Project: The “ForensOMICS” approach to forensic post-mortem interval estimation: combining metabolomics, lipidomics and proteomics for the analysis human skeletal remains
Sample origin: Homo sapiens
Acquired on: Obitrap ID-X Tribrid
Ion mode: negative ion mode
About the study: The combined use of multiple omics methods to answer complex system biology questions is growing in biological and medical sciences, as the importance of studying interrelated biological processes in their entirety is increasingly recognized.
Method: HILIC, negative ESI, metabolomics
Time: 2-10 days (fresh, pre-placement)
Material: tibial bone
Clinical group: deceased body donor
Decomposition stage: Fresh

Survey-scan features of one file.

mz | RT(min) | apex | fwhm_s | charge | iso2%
421.297 | 8.36 | 6.1e4 | 78 | - | -
1049.588 | 8.36 | 4.6e4 | 8 | 1 | 48
1189.574 | 8.36 | 4.4e4 | 8 | 1 | -
1195.592 | 8.36 | 4.3e4 | 7 | 1 | -
1117.576 | 8.36 | 3.9e4 | 6 | - | -
677.489 | 8.36 | 3.7e4 | 6 | 1 | -
592.529 | 8.36 | 3.5e4 | 4 | - | -
969.634 | 8.36 | 3.0e4 | 4 | 1 | -
1185.562 | 8.36 | 2.8e4 | 7 | - | -
791.628 | 8.37 | 8.5e4 | 6 | - | -
416.282 | 8.37 | 7.9e4 | 33 | - | -
519.388 | 8.37 | 7.1e4 | 52 | - | -
535.384 | 8.37 | 4.7e4 | 23 | 1 | -
377.299 | 8.37 | 3.6e4 | 92 | - | -
715.574 | 8.37 | 3.5e4 | 4 | - | -
873.651 | 8.37 | 2.9e4 | 3 | - | -
1028.588 | 8.39 | 3.5e4 | 6 | - | -
769.616 | 8.39 | 1.0e5 | 5 | 1 | -
887.599 | 8.39 | 7.6e4 | 6 | 1 | 29
1101.589 | 8.39 | 5.2e4 | 7 | 1 | -
1095.572 | 8.39 | 4.4e4 | 6 | 1 | -
979.655 | 8.39 | 4.3e4 | 5 | - | -
881.606 | 8.39 | 3.9e4 | 6 | - | -
1163.560 | 8.39 | 3.1e4 | 6 | - | -
959.598 | 8.40 | 9.4e4 | 6 | 1 | -
655.494 | 8.40 | 7.5e4 | 6 | 1 | -
955.585 | 8.40 | 5.4e4 | 5 | 1 | 41
687.429 | 8.40 | 5.1e4 | 19 | - | -
739.534 | 8.40 | 3.9e4 | 13 | 1 | -
1023.573 | 8.40 | 3.7e4 | 5 | - | -
690.390 | 8.40 | 3.6e4 | 31 | - | -
406.305 | 8.40 | 3.3e4 | 59 | - | -
819.612 | 8.42 | 1.4e5 | 6 | 1 | 47
1033.602 | 8.42 | 1.0e5 | 6 | 1 | 17
1027.585 | 8.42 | 6.0e4 | 4 | - | -
488.322 | 8.42 | 3.8e4 | 33 | - | -
495.360 | 8.42 | 3.0e4 | 23 | - | -
611.381 | 8.42 | 3.0e4 | 20 | - | -
767.604 | 8.42 | 5.3e4 | 4 | 1 | -
570.337 | 8.42 | 5.2e4 | 42 | - | -
